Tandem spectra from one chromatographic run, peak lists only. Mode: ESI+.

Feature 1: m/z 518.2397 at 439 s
  70.065 → 18
  136.061 → 100
  137.071 → 26
  170.064 → 26
  224.106 → 18
  319.942 → 18
  348.092 → 35
  349.086 → 63
  389.195 → 18
  518.244 → 67

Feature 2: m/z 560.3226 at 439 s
  129.107 → 100
  136.068 → 50
  137.066 → 50
  200.151 → 75
  214.133 → 50
  276.173 → 75
  285.164 → 50
  305.381 → 50
  347.206 → 50
  418.244 → 50

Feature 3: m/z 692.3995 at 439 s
  69.050 → 3
  101.116 → 3
  132.084 → 3
  184.065 → 3
  200.129 → 3
  245.086 → 3
  285.169 → 6
  286.171 → 6
  560.327 → 16
  692.401 → 100

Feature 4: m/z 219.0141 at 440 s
  49.995 → 25
  65.041 → 25
  84.085 → 100
  93.035 → 50
  98.984 → 75
  110.060 → 75
  118.929 → 75
  121.032 → 50
  136.939 → 75
  139.042 → 50

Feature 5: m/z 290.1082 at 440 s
  65.040 → 15
  72.081 → 100
  76.044 → 15
  84.044 → 15
  93.034 → 46
  121.035 → 20
  139.042 → 28
  170.064 → 20
  191.017 → 24
  219.005 → 24

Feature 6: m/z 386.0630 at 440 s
  119.014 → 31
  120.969 → 46
  152.059 → 6
  174.044 → 100
  235.004 → 8
  386.065 → 10

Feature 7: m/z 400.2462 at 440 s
  56.053 → 15
  97.032 → 42
  98.035 → 20
  136.066 → 43
  137.066 → 47
  174.049 → 24
  250.102 → 59
  251.106 → 89
  329.208 → 41
  400.243 → 100

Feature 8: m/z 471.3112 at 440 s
  72.081 → 100
  208.062 → 12
  225.093 → 15
  273.116 → 12
  274.104 → 9
  291.130 → 9
  325.237 → 12
  400.248 → 12
  453.184 → 9
  471.306 → 44

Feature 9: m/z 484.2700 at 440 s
  72.085 → 32
  148.044 → 32
  152.061 → 32
  175.126 → 32
  183.129 → 32
  272.147 → 92
  355.092 → 48
  424.020 → 64
  467.154 → 48
  484.269 → 100

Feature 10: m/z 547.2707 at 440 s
  70.066 → 2
  74.060 → 2
  112.057 → 2
  152.059 → 2
  158.100 → 2
  175.121 → 2
  184.078 → 4
  223.082 → 2
  244.100 → 2
  547.275 → 100

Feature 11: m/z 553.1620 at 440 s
  72.082 → 11
  99.055 → 11
  206.969 → 11
  258.066 → 11
  277.049 → 11
  305.044 → 17
  380.080 → 17
  455.100 → 39
  547.269 → 100
  553.166 → 85

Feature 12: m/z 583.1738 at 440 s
  211.026 → 59
  231.059 → 55
  280.044 → 34
  307.063 → 42
  355.092 → 44
  362.057 → 33
  379.083 → 72
  454.127 → 97
  508.134 → 100
  583.178 → 99

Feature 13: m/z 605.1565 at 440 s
  136.069 → 10
  231.053 → 10
  291.132 → 10
  379.091 → 14
  454.121 → 19
  476.114 → 31
  508.125 → 14
  583.161 → 14
  587.125 → 14
  605.156 → 100

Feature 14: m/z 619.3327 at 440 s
  114.088 → 25
  139.834 → 25
  145.876 → 25
  173.855 → 25
  244.023 → 25
  247.750 → 25
  269.081 → 50
  391.224 → 50
  484.275 → 50
  605.146 → 100

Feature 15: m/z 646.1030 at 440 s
  86.101 → 11
  134.058 → 5
  174.044 → 11
  235.006 → 11
  386.054 → 100
  424.721 → 11
  442.977 → 11
  484.043 → 11
  548.117 → 11
  619.341 → 11

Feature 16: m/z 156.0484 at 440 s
  56.051 → 9
  58.068 → 10
  81.048 → 7
  82.055 → 22
  83.064 → 62
  93.049 → 37
  95.064 → 10
  110.075 → 100

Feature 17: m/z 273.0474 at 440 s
  56.049 → 19
  58.067 → 16
  70.065 → 25
  82.055 → 16
  83.061 → 71
  84.048 → 16
  93.049 → 44
  97.032 → 16
  98.989 → 12
  110.074 → 100

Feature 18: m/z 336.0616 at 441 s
  47.993 → 5
  84.046 → 19
  97.032 → 100
  98.034 → 7
  104.107 → 12
  123.060 → 21
  124.041 → 91
  126.057 → 33
  133.063 → 7
  184.975 → 10

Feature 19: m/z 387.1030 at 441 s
  116.072 → 50
  119.018 → 50
  120.970 → 75
  122.075 → 50
  158.091 → 50
  164.084 → 100
  175.047 → 100
  184.080 → 50
  272.182 → 50
  298.162 → 50

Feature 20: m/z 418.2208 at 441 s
  70.066 → 9
  115.088 → 9
  122.077 → 9
  129.100 → 9
  136.069 → 9
  158.093 → 14
  175.125 → 35
  383.180 → 14
  401.205 → 14
  418.216 → 100

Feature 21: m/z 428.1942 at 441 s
  136.066 → 100

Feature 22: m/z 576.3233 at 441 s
  86.069 → 3
  112.055 → 5
  136.068 → 13
  152.061 → 5
  267.245 → 5
  346.044 → 5
  373.240 → 5
  428.059 → 5
  479.260 → 5
  576.317 → 100

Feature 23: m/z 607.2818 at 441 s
  85.030 → 13
  125.159 → 13
  171.125 → 13
  185.055 → 13
  259.111 → 25
  283.027 → 38
  377.174 → 38
  478.089 → 25
  576.324 → 100
  589.260 → 25

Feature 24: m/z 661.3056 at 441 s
  123.063 → 75
  180.018 → 25
  243.122 → 25
  247.107 → 50
  261.103 → 25
  299.155 → 25
  350.916 → 50
  428.050 → 100
  529.246 → 50
  626.272 → 50

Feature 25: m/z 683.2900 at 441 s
  41.044 → 50
  57.958 → 50
  87.037 → 50
  115.151 → 50
  118.859 → 50
  128.026 → 50
  130.127 → 50
  532.825 → 100
  661.321 → 100
  666.263 → 100

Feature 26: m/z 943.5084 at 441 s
  69.073 → 50
  96.931 → 25
  169.018 → 25
  181.127 → 25
  204.086 → 25
  210.996 → 25
  225.275 → 25
  232.812 → 25
  919.738 → 50
  943.505 → 100

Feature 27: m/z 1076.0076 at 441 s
  184.786 → 25
  200.206 → 25
  213.997 → 25
  280.284 → 25
  304.802 → 25
  311.063 → 25
  349.209 → 50
  444.254 → 100
  835.398 → 50
  943.484 → 50

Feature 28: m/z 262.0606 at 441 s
  56.053 → 5
  71.075 → 5
  86.099 → 37
  158.960 → 8
  166.966 → 5
  184.975 → 100
  202.992 → 5
  244.052 → 5

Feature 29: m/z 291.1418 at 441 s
  70.067 → 100
  88.042 → 20
  113.075 → 7
  115.090 → 11
  116.075 → 60
  134.047 → 9
  159.084 → 9
  176.075 → 20
  246.118 → 10
  291.142 → 9

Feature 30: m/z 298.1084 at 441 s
  70.066 → 100
  88.045 → 12
  113.077 → 16
  115.093 → 12
  116.072 → 60
  133.100 → 21
  136.069 → 77
  159.084 → 21
  176.076 → 16
  291.142 → 16

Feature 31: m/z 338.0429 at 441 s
  44.048 → 20
  97.036 → 40
  99.038 → 40
  108.048 → 40
  124.047 → 40
  126.060 → 60
  130.089 → 40
  138.024 → 40
  182.093 → 40
  204.048 → 100

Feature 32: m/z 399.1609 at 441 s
  56.051 → 7
  97.030 → 39
  102.058 → 25
  136.066 → 64
  163.047 → 4
  250.103 → 100
  298.109 → 8

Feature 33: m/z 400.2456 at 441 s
  97.030 → 37
  98.034 → 24
  102.060 → 38
  136.064 → 69
  137.068 → 24
  250.103 → 76
  251.106 → 100
  299.116 → 26
  329.204 → 35
  400.249 → 78

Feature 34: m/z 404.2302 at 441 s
  84.082 → 50
  102.062 → 50
  126.060 → 50
  129.103 → 100
  137.060 → 50
  251.108 → 75
  294.167 → 50
  329.216 → 50
  384.435 → 50
  400.238 → 75

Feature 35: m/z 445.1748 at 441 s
  70.064 → 10
  84.044 → 10
  112.055 → 100
  134.039 → 10
  136.061 → 10
  147.068 → 19
  155.100 → 10
  161.815 → 10
  223.095 → 88
  299.058 → 19

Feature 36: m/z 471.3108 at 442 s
  72.081 → 100
  112.054 → 10
  126.057 → 10
  208.069 → 10
  225.100 → 32
  238.085 → 7
  255.108 → 7
  372.244 → 14
  387.124 → 7
  471.316 → 32

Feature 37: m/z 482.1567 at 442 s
  72.086 → 50
  75.046 → 25
  76.003 → 25
  126.057 → 50
  133.060 → 50
  148.043 → 50
  150.086 → 50
  304.108 → 50
  471.285 → 50
  482.150 → 100

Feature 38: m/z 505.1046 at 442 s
  97.032 → 10
  129.105 → 7
  152.064 → 100
  245.070 → 7
  364.074 → 32

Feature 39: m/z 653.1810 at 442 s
  171.081 → 39
  204.096 → 6
  243.050 → 6
  347.117 → 6
  349.133 → 10
  421.115 → 6
  505.222 → 6
  591.168 → 100
  635.339 → 6

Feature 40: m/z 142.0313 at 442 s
  44.052 → 100
  69.047 → 4

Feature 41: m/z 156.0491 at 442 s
  56.051 → 9
  58.067 → 14
  81.047 → 7
  82.055 → 22
  83.062 → 68
  93.048 → 41
  95.064 → 10
  110.075 → 100

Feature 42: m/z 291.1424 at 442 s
  70.066 → 100
  88.040 → 16
  113.074 → 7
  115.088 → 12
  116.073 → 56
  134.049 → 8
  158.097 → 7
  159.081 → 13
  176.073 → 16
  246.116 → 14

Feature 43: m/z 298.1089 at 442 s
  70.067 → 100
  88.039 → 33
  116.073 → 97
  133.102 → 20
  134.047 → 15
  136.064 → 68
  158.095 → 20
  159.079 → 24
  176.078 → 24
  246.118 → 24

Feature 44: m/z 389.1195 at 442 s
  81.049 → 15
  97.029 → 15
  101.065 → 10
  110.077 → 10
  111.047 → 10
  122.073 → 36
  123.061 → 57
  129.062 → 15
  152.059 → 100
  268.045 → 20

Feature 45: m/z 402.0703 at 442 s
  44.053 → 50
  112.057 → 30
  122.075 → 20
  137.064 → 30
  142.030 → 100
  152.054 → 30
  250.107 → 20
  251.106 → 20
  269.986 → 20
  287.988 → 20

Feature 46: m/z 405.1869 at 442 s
  84.046 → 50
  97.032 → 50
  130.053 → 75
  133.065 → 50
  136.067 → 50
  147.083 → 100
  175.125 → 75
  196.073 → 50
  290.157 → 100
  405.192 → 100

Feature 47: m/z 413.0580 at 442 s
  69.039 → 12
  86.099 → 6
  97.030 → 100
  101.061 → 6
  123.058 → 51
  130.050 → 12
  136.067 → 12
  142.050 → 12
  217.092 → 12
  290.152 → 12

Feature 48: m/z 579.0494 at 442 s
  71.093 → 33
  72.086 → 33
  73.086 → 33
  97.033 → 100
  103.089 → 33
  123.061 → 33
  126.040 → 33
  133.061 → 33
  341.123 → 67
  359.127 → 67

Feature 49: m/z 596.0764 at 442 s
  45.989 → 10
  76.882 → 10
  97.030 → 100
  113.042 → 10
  209.065 → 10
  274.983 → 20
  305.184 → 20
  307.043 → 30
  316.207 → 20
  405.023 → 87

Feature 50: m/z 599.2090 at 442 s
  45.055 → 25
  102.034 → 25
  179.056 → 25
  295.107 → 100
  323.104 → 75
  340.130 → 50
  341.110 → 50
  452.155 → 75
  461.105 → 50
  581.195 → 75

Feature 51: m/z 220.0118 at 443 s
  44.051 → 100
  84.045 → 50
  85.052 → 50
  98.974 → 50
  118.923 → 50
  124.080 → 50
  129.110 → 50
  160.996 → 50
  177.076 → 50
  191.158 → 50

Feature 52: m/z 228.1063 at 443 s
  55.008 → 33
  70.067 → 100
  75.059 → 33
  81.069 → 33
  83.066 → 33
  87.021 → 33
  95.064 → 67
  110.075 → 67
  124.050 → 33
  138.108 → 67

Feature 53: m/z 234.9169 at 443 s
  56.052 → 30
  57.034 → 7
  59.073 → 7
  80.049 → 22
  84.046 → 37
  123.057 → 66
  124.061 → 100
  132.066 → 15
  136.933 → 15
  184.866 → 15

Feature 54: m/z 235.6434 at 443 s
  70.067 → 54
  72.083 → 100
  84.081 → 78
  98.066 → 7
  129.107 → 31
  130.055 → 4
  153.869 → 4
  209.881 → 6

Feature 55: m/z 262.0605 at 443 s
  60.081 → 7
  71.076 → 7
  84.046 → 4
  85.031 → 6
  86.098 → 36
  158.957 → 9
  184.973 → 100
  202.988 → 9

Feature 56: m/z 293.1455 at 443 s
  60.057 → 14
  70.068 → 100
  71.074 → 14
  74.060 → 14
  86.098 → 14
  98.038 → 14
  116.076 → 27
  118.082 → 27
  178.081 → 20
  184.969 → 27

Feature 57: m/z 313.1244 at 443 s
  68.040 → 25
  70.067 → 50
  72.077 → 25
  95.062 → 50
  138.055 → 50
  179.095 → 50
  180.077 → 100
  250.083 → 50
  278.086 → 50
  295.115 → 50

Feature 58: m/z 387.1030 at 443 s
  48.915 → 20
  70.065 → 40
  72.080 → 20
  102.051 → 20
  119.018 → 40
  120.972 → 40
  126.043 → 40
  164.088 → 100
  224.009 → 40
  272.184 → 40

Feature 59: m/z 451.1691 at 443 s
  70.066 → 33
  71.065 → 33
  84.049 → 33
  86.073 → 33
  117.142 → 33
  130.052 → 33
  136.066 → 33
  140.006 → 33
  147.085 → 67
  148.043 → 100

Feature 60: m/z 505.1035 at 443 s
  124.063 → 8
  152.063 → 100
  155.083 → 8
  245.066 → 8
  311.187 → 8
  364.077 → 24

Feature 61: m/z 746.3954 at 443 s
  70.064 → 33
  152.059 → 67
  176.229 → 33
  241.257 → 33
  269.241 → 33
  364.074 → 33
  371.789 → 33
  375.976 → 33
  387.752 → 33
  746.389 → 100

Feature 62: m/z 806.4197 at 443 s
  70.067 → 50
  72.063 → 50
  94.992 → 50
  140.937 → 50
  151.127 → 50
  248.918 → 50
  344.738 → 50
  383.442 → 50
  394.754 → 50
  746.389 → 100

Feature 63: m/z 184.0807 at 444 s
  45.035 → 6
  60.085 → 8
  71.074 → 42
  86.099 → 100
  98.988 → 52
  104.108 → 7
  125.005 → 88
  166.070 → 6

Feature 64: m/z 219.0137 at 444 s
  65.042 → 15
  71.075 → 33
  84.045 → 20
  86.099 → 93
  98.985 → 100
  110.063 → 15
  118.922 → 40
  125.005 → 79
  128.080 → 24
  136.934 → 53

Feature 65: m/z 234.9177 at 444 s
  56.051 → 19
  57.054 → 12
  58.070 → 12
  80.049 → 25
  84.045 → 25
  85.051 → 25
  102.058 → 19
  123.063 → 65
  124.060 → 100
  136.938 → 31

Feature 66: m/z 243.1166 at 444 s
  43.021 → 50
  68.051 → 50
  70.031 → 50
  81.038 → 50
  98.988 → 50
  100.115 → 50
  109.056 → 50
  110.072 → 100
  123.057 → 50
  140.020 → 50

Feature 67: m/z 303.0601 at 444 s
  58.889 → 33
  69.035 → 67
  70.067 → 100
  72.082 → 33
  84.083 → 67
  85.032 → 33
  87.046 → 33
  98.060 → 67
  123.043 → 67
  141.062 → 67

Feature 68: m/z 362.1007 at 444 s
  84.081 → 4
  97.032 → 5
  123.061 → 36
  150.083 → 100

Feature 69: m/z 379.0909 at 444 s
  61.015 → 5
  71.069 → 5
  76.022 → 5
  92.096 → 5
  97.033 → 5
  112.054 → 10
  113.048 → 5
  127.116 → 5
  150.086 → 25
  167.072 → 100

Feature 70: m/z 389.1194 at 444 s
  122.073 → 36
  152.057 → 100
  170.064 → 8
  250.038 → 5
  268.049 → 20

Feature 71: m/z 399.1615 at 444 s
  56.051 → 4
  97.030 → 37
  102.058 → 40
  136.064 → 70
  145.038 → 7
  250.103 → 100
  298.108 → 12

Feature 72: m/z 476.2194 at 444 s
  97.030 → 24
  102.062 → 32
  129.106 → 24
  136.067 → 39
  159.079 → 16
  244.129 → 16
  250.105 → 100
  264.109 → 16
  335.117 → 16
  361.202 → 16

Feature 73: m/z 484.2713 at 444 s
  152.059 → 35
  157.114 → 18
  185.112 → 18
  211.020 → 18
  255.117 → 18
  272.147 → 52
  321.966 → 18
  369.240 → 18
  387.215 → 18
  484.275 → 100

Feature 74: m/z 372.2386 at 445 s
  70.065 → 100
  84.075 → 25
  89.041 → 25
  91.043 → 25
  123.060 → 50
  129.105 → 75
  163.042 → 75
  244.138 → 75
  275.190 → 50
  355.120 → 50

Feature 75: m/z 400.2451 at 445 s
  70.066 → 9
  97.032 → 38
  102.058 → 18
  127.091 → 19
  136.066 → 43
  137.069 → 11
  250.103 → 32
  251.109 → 100
  329.204 → 31
  400.246 → 70

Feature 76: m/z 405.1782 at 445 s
  97.029 → 31
  119.040 → 31
  130.057 → 62
  147.080 → 100
  196.068 → 31
  206.025 → 31
  212.045 → 31
  250.105 → 31
  251.106 → 46
  400.246 → 62

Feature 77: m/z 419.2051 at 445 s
  57.071 → 19
  70.068 → 19
  71.086 → 19
  85.102 → 29
  149.026 → 29
  158.097 → 29
  175.129 → 29
  245.081 → 19
  256.102 → 19
  304.177 → 100

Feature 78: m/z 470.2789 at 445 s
  84.082 → 100
  208.067 → 48
  238.076 → 35
  256.093 → 60
  274.110 → 20
  291.082 → 24
  311.083 → 20
  386.121 → 61
  416.120 → 20
  470.279 → 57

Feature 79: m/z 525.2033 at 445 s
  120.049 → 100
  130.052 → 14
  136.068 → 21
  168.067 → 14
  191.051 → 14
  214.076 → 14
  238.080 → 21
  343.128 → 21
  386.116 → 21
  388.151 → 28

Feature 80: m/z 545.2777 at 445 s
  40.010 → 10
  55.945 → 10
  120.051 → 20
  173.096 → 20
  214.080 → 20
  283.186 → 30
  287.945 → 20
  301.198 → 100
  527.279 → 20
  545.282 → 63

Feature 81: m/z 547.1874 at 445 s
  45.069 → 20
  70.070 → 20
  86.096 → 20
  112.055 → 20
  142.032 → 20
  145.064 → 20
  184.078 → 100
  301.194 → 40
  400.120 → 40
  545.269 → 40

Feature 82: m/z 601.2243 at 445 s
  70.065 → 5
  98.060 → 5
  178.078 → 38
  184.082 → 9
  195.115 → 9
  310.186 → 14
  407.249 → 100
  504.310 → 19
  547.260 → 9
  601.219 → 23

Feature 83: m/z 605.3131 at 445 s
  41.011 → 14
  129.100 → 14
  152.056 → 28
  171.081 → 14
  407.249 → 28
  443.085 → 28
  476.103 → 42
  543.112 → 97
  601.357 → 42
  605.317 → 100

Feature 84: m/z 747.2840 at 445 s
  180.094 → 100
  444.041 → 4

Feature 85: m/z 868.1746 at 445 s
  84.965 → 6
  180.094 → 23
  259.093 → 17
  361.168 → 17
  388.248 → 12
  428.053 → 17
  441.114 → 12
  459.152 → 12
  747.422 → 12
  868.165 → 100

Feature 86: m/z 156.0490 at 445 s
  56.052 → 14
  58.068 → 19
  66.036 → 4
  68.053 → 6
  81.046 → 11
  82.055 → 24
  83.062 → 81
  93.049 → 56
  95.064 → 9
  110.077 → 100

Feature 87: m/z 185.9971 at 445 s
  56.050 → 15
  58.063 → 15
  81.047 → 11
  82.055 → 15
  83.062 → 64
  86.098 → 19
  88.080 → 11
  93.046 → 36
  110.072 → 100
  127.004 → 15

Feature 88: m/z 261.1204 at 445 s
  43.018 → 9
  44.049 → 9
  58.992 → 9
  61.029 → 18
  69.044 → 9
  70.065 → 18
  85.028 → 18
  97.035 → 27
  98.987 → 100
  109.031 → 18

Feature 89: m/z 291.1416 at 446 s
  70.066 → 100
  88.040 → 27
  115.091 → 12
  116.073 → 56
  133.102 → 10
  158.098 → 10
  159.081 → 17
  176.071 → 23
  246.116 → 15
  291.140 → 12

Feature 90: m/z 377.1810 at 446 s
  70.068 → 77
  84.080 → 26
  88.043 → 51
  116.073 → 100
  129.110 → 38
  147.118 → 38
  159.083 → 51
  176.076 → 38
  246.116 → 38
  291.145 → 38

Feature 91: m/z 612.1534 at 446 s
  177.036 → 26
  231.055 → 21
  243.059 → 15
  275.025 → 15
  306.084 → 15
  357.082 → 15
  421.100 → 100
  475.110 → 21
  537.128 → 15
  550.150 → 26

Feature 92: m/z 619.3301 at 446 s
  84.085 → 3
  231.047 → 3
  239.157 → 3
  240.143 → 3
  257.171 → 3
  421.103 → 3
  491.231 → 5
  514.281 → 6
  601.336 → 3
  619.331 → 100

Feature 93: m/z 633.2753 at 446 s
  86.941 → 13
  126.060 → 13
  182.964 → 13
  184.188 → 13
  187.969 → 13
  212.096 → 13
  315.658 → 13
  501.186 → 26
  509.099 → 52
  619.327 → 100

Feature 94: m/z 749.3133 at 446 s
  138.055 → 6
  168.069 → 12
  180.103 → 9
  186.085 → 9
  204.094 → 100
  366.163 → 42
  425.191 → 12
  528.222 → 57
  587.249 → 12
  731.280 → 9

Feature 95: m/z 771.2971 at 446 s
  69.055 → 2
  70.070 → 2
  71.951 → 2
  72.081 → 2
  204.088 → 5
  366.160 → 3
  426.998 → 3
  630.041 → 3
  738.763 → 3
  771.288 → 100

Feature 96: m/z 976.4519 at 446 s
  86.103 → 4
  123.057 → 4
  204.100 → 9
  431.231 → 9
  528.193 → 9
  732.756 → 9
  771.288 → 34
  814.389 → 9
  881.424 → 9
  976.444 → 100

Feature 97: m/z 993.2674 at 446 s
  80.095 → 36
  238.163 → 18
  290.704 → 18
  473.222 → 36
  566.240 → 36
  646.207 → 54
  669.118 → 36
  864.206 → 54
  976.479 → 100
  990.234 → 36

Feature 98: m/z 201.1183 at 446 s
  43.025 → 14
  54.990 → 16
  58.077 → 32
  70.066 → 100
  84.049 → 32
  96.994 → 16
  98.988 → 32
  102.054 → 16
  116.970 → 16
  155.112 → 16

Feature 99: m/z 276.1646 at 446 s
  58.070 → 14
  84.082 → 100
  85.053 → 14
  102.057 → 14
  110.065 → 14
  130.092 → 37
  136.938 → 36
  147.111 → 14
  156.075 → 14
  167.132 → 14

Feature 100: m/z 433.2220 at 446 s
  116.078 → 16
  130.089 → 24
  136.067 → 16
  158.100 → 16
  175.125 → 41
  216.900 → 16
  258.138 → 16
  259.106 → 16
  415.217 → 24
  433.223 → 100

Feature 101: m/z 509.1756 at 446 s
  156.076 → 19
  174.079 → 100
  205.067 → 12
  233.074 → 31
  290.093 → 12
  308.108 → 25
  344.117 → 25
  362.119 → 19
  434.145 → 12
  491.144 → 12

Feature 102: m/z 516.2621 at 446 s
  56.053 → 8
  70.071 → 8
  86.095 → 8
  112.097 → 8
  174.088 → 16
  175.125 → 25
  342.136 → 16
  401.239 → 100
  498.233 → 16
  516.268 → 95

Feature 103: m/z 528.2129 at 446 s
  60.993 → 25
  86.097 → 25
  120.946 → 25
  138.062 → 25
  168.074 → 50
  204.090 → 100
  387.055 → 75
  401.222 → 50
  516.258 → 50
  528.208 → 50

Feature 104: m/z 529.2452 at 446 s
  87.043 → 13
  102.059 → 27
  128.083 → 13
  136.063 → 13
  141.112 → 13
  163.067 → 13
  170.092 → 27
  187.112 → 91
  204.096 → 27
  205.126 → 100

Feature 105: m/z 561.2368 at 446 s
  70.070 → 17
  102.055 → 17
  136.064 → 17
  173.066 → 17
  187.114 → 33
  202.100 → 17
  205.118 → 17
  264.113 → 33
  298.111 → 33
  318.140 → 100

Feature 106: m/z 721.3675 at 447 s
  86.101 → 50
  144.064 → 50
  258.116 → 50
  289.332 → 50
  310.194 → 50
  318.145 → 100
  386.474 → 50
  471.306 → 100
  478.291 → 50
  561.294 → 100

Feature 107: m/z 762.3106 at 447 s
  126.057 → 17
  186.085 → 10
  204.092 → 33
  274.105 → 9
  291.135 → 5
  292.116 → 7
  309.142 → 100
  366.163 → 6
  471.200 → 8
  721.349 → 6

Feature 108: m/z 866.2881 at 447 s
  170.165 → 28
  186.083 → 28
  204.094 → 28
  292.124 → 28
  309.135 → 100
  395.098 → 28
  444.061 → 28
  524.066 → 28
  575.167 → 28
  762.314 → 28

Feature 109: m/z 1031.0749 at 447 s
  226.123 → 50
  253.112 → 50
  256.133 → 50
  258.764 → 50
  283.150 → 50
  310.775 → 50
  586.309 → 100
  711.374 → 100
  866.397 → 100
  995.161 → 100

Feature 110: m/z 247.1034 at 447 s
  119.038 → 6
  136.066 → 100
  148.065 → 10

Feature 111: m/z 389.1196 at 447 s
  97.028 → 6
  122.075 → 48
  123.060 → 39
  129.057 → 13
  152.057 → 100
  170.072 → 8
  268.052 → 23

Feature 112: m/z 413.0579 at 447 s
  55.989 → 6
  72.083 → 12
  76.024 → 6
  86.025 → 6
  97.030 → 94
  104.103 → 6
  122.074 → 12
  123.058 → 100
  136.069 → 12
  152.057 → 12

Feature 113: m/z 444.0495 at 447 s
  97.028 → 9
  152.061 → 100
  184.084 → 7
  264.109 → 5

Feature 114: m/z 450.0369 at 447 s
  46.067 → 14
  136.066 → 34
  138.055 → 14
  152.057 → 21
  198.987 → 14
  200.939 → 100
  216.993 → 21
  250.103 → 34
  296.972 → 21
  314.974 → 14

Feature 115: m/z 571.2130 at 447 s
  70.065 → 7
  295.100 → 100

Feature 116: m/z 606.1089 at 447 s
  152.061 → 100
  444.055 → 37

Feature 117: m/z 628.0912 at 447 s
  72.080 → 15
  86.101 → 15
  152.061 → 62
  174.052 → 46
  296.967 → 46
  314.974 → 100
  444.049 → 46
  466.037 → 91
  606.348 → 31
  610.181 → 31

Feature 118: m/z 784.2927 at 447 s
  127.080 → 3
  135.114 → 3
  136.077 → 3
  142.006 → 3
  149.050 → 3
  182.089 → 3
  226.121 → 3
  466.025 → 6
  493.190 → 22
  784.285 → 100

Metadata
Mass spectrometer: ABI Sciex 6600 TripleTOF
Preparation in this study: Cells extracted with acetonitrile:methanol:water 2:2:1 with labeled internal standards, homogenized, sonicated, dried, reconstituted in 50% acetonitrile; HILIC (BEH Amide) UPLC with TripleTOF 6600 IDA, positive mode.
Run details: run type: pooled QC; chromatography: Reversed phase; ACQUITY UPLC BEH Amide (100 x 2.1mm,1.7um); material: Breast cancer cells; sample source: MCF-7 cell; treatment: quality control
Dataset: Untargeted metabolomic profile in control and YEATS4 knockdown MCF-7 cells
